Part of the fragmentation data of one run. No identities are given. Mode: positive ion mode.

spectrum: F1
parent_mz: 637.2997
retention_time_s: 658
#m/e|Abund
407.223|0.121
422.259|0.077
446.669|0.088
459.204|0.111
460.218|0.086
470.226|0.074
473.234|0.207
485.251|0.088
487.206|0.088
500.213|0.148
515.222|0.077
559.261|0.297
560.269|0.248
564.409|0.093
587.258|0.077
588.275|0.169
619.293|0.376
637.306|1.000
END

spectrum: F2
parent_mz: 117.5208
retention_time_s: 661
#m/e|Abund
76.931|1.000
104.937|0.529
END

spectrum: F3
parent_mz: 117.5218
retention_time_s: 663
#m/e|Abund
116.022|0.267
116.961|0.933
117.066|0.511
117.962|1.000
END

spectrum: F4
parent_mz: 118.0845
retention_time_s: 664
#m/e|Abund
76.933|0.053
94.940|0.088
96.933|0.080
104.937|0.051
118.082|1.000
END

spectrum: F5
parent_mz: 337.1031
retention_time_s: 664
#m/e|Abund
161.082|0.073
175.129|0.105
202.883|0.109
230.092|0.077
306.881|0.109
310.834|0.109
310.902|0.091
311.874|0.095
331.208|0.086
334.924|0.055
337.103|1.000
END

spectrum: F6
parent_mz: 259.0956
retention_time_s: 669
#m/e|Abund
139.019|0.465
153.069|0.448
189.051|0.880
193.960|0.397
203.025|0.328
213.053|0.517
216.072|0.500
217.049|0.328
217.112|0.345
229.048|0.500
234.945|0.431
235.893|0.569
236.858|0.414
243.061|0.448
248.902|0.517
252.912|0.328
253.904|1.000
255.898|0.310
END

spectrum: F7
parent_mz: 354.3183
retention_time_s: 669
#m/e|Abund
74.936|0.118
80.948|0.068
99.055|0.064
111.058|0.075
131.082|0.118
184.883|0.082
210.922|0.100
216.920|0.196
276.829|0.075
284.818|0.071
313.280|0.143
331.297|0.346
331.676|0.079
346.876|0.086
348.808|0.079
349.315|0.211
350.858|0.082
354.320|1.000
END

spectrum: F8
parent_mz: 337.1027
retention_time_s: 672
#m/e|Abund
83.086|0.569
130.997|0.471
171.063|0.706
254.859|0.765
279.100|0.471
296.112|0.412
299.114|0.353
308.175|0.588
310.827|0.373
313.879|0.373
314.878|0.235
320.299|0.333
329.007|0.373
329.890|0.392
335.223|0.432
335.253|1.000
END

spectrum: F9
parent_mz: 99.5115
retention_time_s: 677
#m/e|Abund
87.999|0.250
96.891|0.153
97.010|0.757
97.167|0.132
99.513|1.000
END

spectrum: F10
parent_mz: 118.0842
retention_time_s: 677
#m/e|Abund
74.938|0.026
76.932|0.036
97.011|0.049
104.936|0.039
118.085|1.000
END

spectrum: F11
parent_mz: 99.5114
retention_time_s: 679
#m/e|Abund
88.017|0.168
92.949|0.122
97.010|1.000
END

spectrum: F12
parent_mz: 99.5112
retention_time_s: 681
#m/e|Abund
88.004|0.160
97.008|1.000
98.007|0.111
END

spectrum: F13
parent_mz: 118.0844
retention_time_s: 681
#m/e|Abund
76.931|0.046
94.945|0.035
112.950|0.044
118.085|1.000
END

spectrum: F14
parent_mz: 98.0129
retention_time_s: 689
#m/e|Abund
88.005|1.000
END

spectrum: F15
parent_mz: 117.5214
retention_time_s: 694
#m/e|Abund
76.932|1.000
END

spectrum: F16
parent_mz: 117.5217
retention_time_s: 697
#m/e|Abund
116.066|0.136
116.970|0.932
117.066|0.212
117.956|1.000
END

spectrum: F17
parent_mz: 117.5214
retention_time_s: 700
#m/e|Abund
76.931|0.852
94.940|0.741
115.962|1.000
END

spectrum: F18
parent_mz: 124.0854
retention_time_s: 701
#m/e|Abund
83.060|0.013
98.889|0.016
115.959|0.016
116.970|0.009
124.085|1.000
END

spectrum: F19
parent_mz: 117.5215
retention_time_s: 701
#m/e|Abund
76.930|1.000
END

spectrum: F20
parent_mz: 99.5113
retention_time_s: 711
#m/e|Abund
89.002|0.735
93.942|0.941
96.983|0.500
97.009|1.000
97.036|0.765
END

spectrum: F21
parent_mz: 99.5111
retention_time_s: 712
#m/e|Abund
88.003|0.324
94.944|0.188
97.008|1.000
END

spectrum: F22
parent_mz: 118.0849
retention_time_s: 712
#m/e|Abund
85.939|0.049
94.943|0.073
118.085|1.000
END

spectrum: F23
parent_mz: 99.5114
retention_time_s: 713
#m/e|Abund
87.007|0.432
88.003|0.797
89.001|0.406
97.007|1.000
END

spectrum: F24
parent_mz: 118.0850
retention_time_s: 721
#m/e|Abund
75.935|0.055
76.932|0.055
97.009|0.055
118.085|1.000
END

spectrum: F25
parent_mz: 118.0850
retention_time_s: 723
#m/e|Abund
74.934|0.042
76.932|0.084
111.956|0.042
118.085|1.000
END

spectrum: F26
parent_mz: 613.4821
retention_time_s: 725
#m/e|Abund
81.069|0.060
109.101|0.036
123.118|0.029
147.117|0.034
149.131|0.029
173.128|0.031
177.126|0.041
260.210|0.028
261.221|0.039
279.214|0.030
325.251|0.028
333.247|0.033
335.254|0.219
336.258|0.027
337.271|0.084
338.286|0.029
595.476|0.092
613.484|1.000
END

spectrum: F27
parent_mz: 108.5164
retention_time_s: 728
#m/e|Abund
98.012|0.972
100.244|0.224
100.487|0.234
100.809|0.262
108.518|1.000
END

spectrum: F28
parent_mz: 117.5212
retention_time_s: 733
#m/e|Abund
112.952|1.000
END

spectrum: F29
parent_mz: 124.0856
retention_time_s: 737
#m/e|Abund
83.060|0.012
83.971|0.007
115.967|0.007
124.086|1.000
END

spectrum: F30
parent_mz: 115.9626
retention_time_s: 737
#m/e|Abund
107.009|0.129
115.962|1.000
END

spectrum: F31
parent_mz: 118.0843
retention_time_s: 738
#m/e|Abund
76.933|0.052
115.964|0.045
118.084|1.000
END

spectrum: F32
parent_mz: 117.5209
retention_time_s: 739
#m/e|Abund
76.933|1.000
115.962|0.675
END

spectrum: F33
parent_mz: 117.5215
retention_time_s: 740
#m/e|Abund
76.932|0.844
94.937|1.000
END

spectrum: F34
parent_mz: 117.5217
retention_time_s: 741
#m/e|Abund
76.935|0.969
94.942|1.000
100.042|0.906
106.009|0.906
END

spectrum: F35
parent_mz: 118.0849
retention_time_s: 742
#m/e|Abund
76.931|0.056
94.943|0.067
118.084|1.000
END

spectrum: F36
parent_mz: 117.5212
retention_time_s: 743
#m/e|Abund
76.932|0.679
94.941|1.000
105.013|0.857
105.110|0.429
END

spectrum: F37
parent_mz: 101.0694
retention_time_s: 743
#m/e|Abund
84.040|0.018
98.004|0.042
101.070|1.000
END

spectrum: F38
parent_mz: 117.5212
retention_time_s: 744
#m/e|Abund
76.932|1.000
93.945|0.724
END

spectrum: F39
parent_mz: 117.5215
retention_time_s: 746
#m/e|Abund
93.015|0.552
94.943|0.793
115.960|1.000
END

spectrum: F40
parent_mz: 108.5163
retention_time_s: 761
#m/e|Abund
106.014|0.683
108.516|1.000
END

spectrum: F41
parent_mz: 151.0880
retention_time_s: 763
#m/e|Abund
109.073|0.206
110.067|0.156
111.065|0.312
123.086|0.087
124.073|0.175
124.089|0.131
134.073|0.131
151.088|1.000
END

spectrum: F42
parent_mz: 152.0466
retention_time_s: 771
#m/e|Abund
92.901|0.118
107.084|0.113
110.070|0.138
111.018|0.098
111.062|0.089
112.085|0.138
124.027|0.153
125.068|0.113
135.070|0.192
136.096|0.108
152.045|1.000
END

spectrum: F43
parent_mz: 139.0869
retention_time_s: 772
#m/e|Abund
79.019|0.375
80.948|0.250
110.092|0.150
115.964|0.538
116.972|1.000
119.956|0.312
END

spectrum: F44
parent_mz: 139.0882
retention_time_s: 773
#m/e|Abund
79.020|0.970
80.947|0.697
84.046|0.970
110.067|0.788
111.093|0.819
114.977|0.667
120.962|1.000
122.064|0.879
126.966|0.576
128.959|0.455
134.986|0.788
END

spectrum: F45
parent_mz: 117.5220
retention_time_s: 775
#m/e|Abund
76.932|1.000
94.936|0.339
103.945|0.464
104.939|0.447
112.956|0.518
END

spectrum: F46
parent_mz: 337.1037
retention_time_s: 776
#m/e|Abund
80.942|0.107
86.057|0.090
90.978|0.069
154.082|0.069
157.086|0.131
158.966|0.079
166.969|0.114
170.099|0.055
184.891|0.100
190.899|0.090
196.861|0.041
276.178|0.059
284.807|0.086
291.112|0.069
295.139|0.083
318.192|0.055
321.319|0.107
337.104|1.000
END

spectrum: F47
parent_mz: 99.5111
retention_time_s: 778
#m/e|Abund
74.935|0.147
88.005|1.000
97.009|0.318
END

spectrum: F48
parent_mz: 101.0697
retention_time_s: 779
#m/e|Abund
89.001|0.065
98.006|0.084
101.070|1.000
END

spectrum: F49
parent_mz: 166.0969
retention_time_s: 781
#m/e|Abund
92.946|0.074
106.036|0.077
108.080|0.084
115.957|0.081
122.059|0.068
124.048|0.077
124.087|0.229
125.081|0.074
148.089|0.142
148.111|0.103
150.090|0.097
166.100|1.000
END

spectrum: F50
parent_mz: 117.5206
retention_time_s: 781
#m/e|Abund
76.932|1.000
END

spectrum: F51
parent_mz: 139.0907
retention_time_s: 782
#m/e|Abund
95.071|0.588
110.093|0.323
112.052|0.941
112.073|0.765
112.112|1.000
115.960|0.500
116.970|0.500
122.095|0.588
123.067|0.647
127.952|0.471
END

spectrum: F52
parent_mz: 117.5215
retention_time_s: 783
#m/e|Abund
116.969|0.609
117.060|0.230
117.076|0.310
117.960|1.000
END

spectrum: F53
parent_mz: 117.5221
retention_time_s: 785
#m/e|Abund
74.936|1.000
END

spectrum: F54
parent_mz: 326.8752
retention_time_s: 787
#m/e|Abund
90.977|0.125
115.963|0.149
124.085|0.120
158.966|0.217
185.880|0.133
192.871|0.161
201.062|0.116
214.069|0.112
215.863|0.108
220.867|0.120
233.900|0.277
234.892|0.112
240.883|0.237
243.885|0.213
250.122|0.116
261.895|0.474
272.098|0.112
279.903|1.000
END

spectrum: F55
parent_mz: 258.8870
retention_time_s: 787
#m/e|Abund
90.975|0.885
133.928|0.500
149.057|0.365
173.081|0.385
175.062|0.577
176.122|0.308
183.092|0.500
192.872|0.308
203.069|0.404
206.066|0.250
217.016|0.327
217.083|0.673
229.050|1.000
257.181|0.558
END

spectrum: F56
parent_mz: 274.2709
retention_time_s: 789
#m/e|Abund
82.940|0.066
127.110|0.115
160.018|0.075
205.015|0.097
205.058|0.101
231.151|0.057
254.244|0.053
256.255|0.141
256.268|0.185
274.272|1.000
END

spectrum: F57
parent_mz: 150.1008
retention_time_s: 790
#m/e|Abund
103.913|0.131
105.933|0.113
124.035|0.145
137.089|0.145
150.101|1.000
END

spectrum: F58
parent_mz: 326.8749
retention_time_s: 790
#m/e|Abund
86.100|0.194
90.963|0.138
158.959|0.171
199.994|0.203
215.887|0.180
233.898|0.300
243.879|0.594
251.907|0.272
256.885|0.180
258.862|0.152
259.103|0.194
261.890|1.000
263.895|0.387
271.143|0.166
272.112|0.171
279.898|0.410
285.914|0.194
286.820|0.161
END

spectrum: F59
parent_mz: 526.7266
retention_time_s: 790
#m/e|Abund
190.899|1.000
208.902|0.136
249.051|0.157
253.871|0.091
256.884|0.091
261.886|0.099
295.023|0.145
325.815|0.136
327.217|0.141
361.990|0.157
398.906|0.103
413.216|0.107
439.709|0.091
461.818|0.103
466.796|0.116
478.705|0.099
524.253|0.128
524.438|0.128
END

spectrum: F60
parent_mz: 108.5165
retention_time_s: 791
#m/e|Abund
88.001|1.000
98.949|0.864
END

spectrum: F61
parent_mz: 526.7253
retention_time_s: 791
#m/e|Abund
80.948|0.098
122.103|0.132
149.056|0.081
158.963|0.078
188.908|0.186
190.900|1.000
191.066|0.119
208.912|0.247
218.926|0.075
228.878|0.095
232.923|0.115
283.254|0.078
342.759|0.075
356.090|0.112
382.953|0.085
477.992|0.085
485.103|0.095
523.599|0.125
END

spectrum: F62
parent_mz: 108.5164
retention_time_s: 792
#m/e|Abund
80.940|1.000
98.013|0.967
END

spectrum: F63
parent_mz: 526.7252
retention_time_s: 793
#m/e|Abund
95.089|0.133
162.906|0.125
188.909|0.083
190.010|0.083
190.838|0.133
190.899|1.000
192.914|0.108
208.888|0.121
208.921|0.121
226.954|0.100
240.107|0.092
334.046|0.137
337.820|0.088
358.817|0.117
414.874|0.108
445.895|0.121
478.846|0.117
523.560|0.108
END

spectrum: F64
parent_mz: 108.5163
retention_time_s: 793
#m/e|Abund
93.037|0.687
98.006|1.000
END

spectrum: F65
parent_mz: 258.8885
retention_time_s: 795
#m/e|Abund
90.974|1.000
143.049|0.418
150.089|0.567
156.104|0.373
160.107|0.418
188.084|0.641
189.054|0.626
190.970|0.418
213.090|0.343
215.042|0.418
217.086|0.343
221.154|0.298
226.199|0.343
229.050|0.313
231.101|0.373
233.895|0.313
235.893|0.373
237.885|0.343
END

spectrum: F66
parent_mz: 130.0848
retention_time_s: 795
#m/e|Abund
85.036|0.166
88.076|0.214
111.019|0.138
118.966|0.172
120.026|0.262
130.086|1.000
END

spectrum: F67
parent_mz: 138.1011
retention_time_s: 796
#m/e|Abund
80.908|0.122
83.061|0.148
96.080|0.143
116.969|0.199
120.054|0.122
123.955|0.153
138.098|1.000
END

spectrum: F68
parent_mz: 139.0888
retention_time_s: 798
#m/e|Abund
80.947|0.500
97.078|0.500
100.070|0.389
110.059|0.236
115.965|0.264
116.972|1.000
119.951|0.319
133.977|0.306
134.984|0.778
END

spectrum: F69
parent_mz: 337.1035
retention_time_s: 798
#m/e|Abund
82.946|0.079
95.081|0.083
117.949|0.134
162.908|0.111
163.093|0.107
165.922|0.097
167.932|0.171
169.099|0.074
190.896|0.111
204.895|0.102
229.877|0.069
268.942|0.107
293.154|0.093
296.120|0.148
308.154|0.074
335.099|0.093
335.191|0.204
337.101|1.000
END

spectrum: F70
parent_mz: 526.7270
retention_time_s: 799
#m/e|Abund
107.967|0.109
147.061|0.149
162.907|0.084
190.901|1.000
191.900|0.313
193.906|0.138
208.911|0.084
230.875|0.098
248.989|0.091
278.855|0.087
282.279|0.084
290.824|0.098
358.054|0.109
359.813|0.116
360.870|0.131
464.958|0.098
491.041|0.087
523.601|0.218
END

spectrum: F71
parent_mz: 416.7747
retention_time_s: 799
#m/e|Abund
80.947|1.000
82.024|0.072
82.944|0.199
90.974|0.199
132.992|0.068
190.914|0.147
190.965|0.092
193.077|0.080
243.939|0.088
249.916|0.116
250.073|0.080
259.798|0.084
281.888|0.060
306.111|0.092
337.106|0.131
360.001|0.068
389.089|0.072
391.973|0.084
END

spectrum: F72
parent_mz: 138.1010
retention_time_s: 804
#m/e|Abund
78.927|0.084
80.947|0.097
93.959|0.132
97.076|0.181
109.075|0.123
112.073|0.097
116.972|0.247
120.049|0.084
120.082|0.115
138.100|1.000
END

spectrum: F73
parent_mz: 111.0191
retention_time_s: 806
#m/e|Abund
78.997|0.086
88.004|0.405
88.997|0.110
90.000|0.073
97.009|1.000
98.005|0.191
100.006|0.133
100.027|0.047
106.013|0.718
107.012|0.538
108.012|0.089
109.019|0.222
111.020|0.086
END

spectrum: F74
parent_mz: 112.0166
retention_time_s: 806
#m/e|Abund
78.999|0.067
84.995|0.067
88.002|0.491
89.002|0.076
95.048|0.074
97.009|1.000
97.100|0.026
98.010|0.102
100.014|0.172
106.014|0.885
107.010|0.196
109.018|0.409
112.017|0.061
END

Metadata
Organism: Citrus sinensis
Acquired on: maXis 4G
Preparation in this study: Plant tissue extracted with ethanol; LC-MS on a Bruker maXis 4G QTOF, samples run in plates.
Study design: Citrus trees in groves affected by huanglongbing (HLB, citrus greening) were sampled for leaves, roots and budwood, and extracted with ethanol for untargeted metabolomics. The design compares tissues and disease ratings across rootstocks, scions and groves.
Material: Roots
Strain: Temple
Genotype: rootstock: Cleopatra Mandarin
Hlb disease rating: 3
Project: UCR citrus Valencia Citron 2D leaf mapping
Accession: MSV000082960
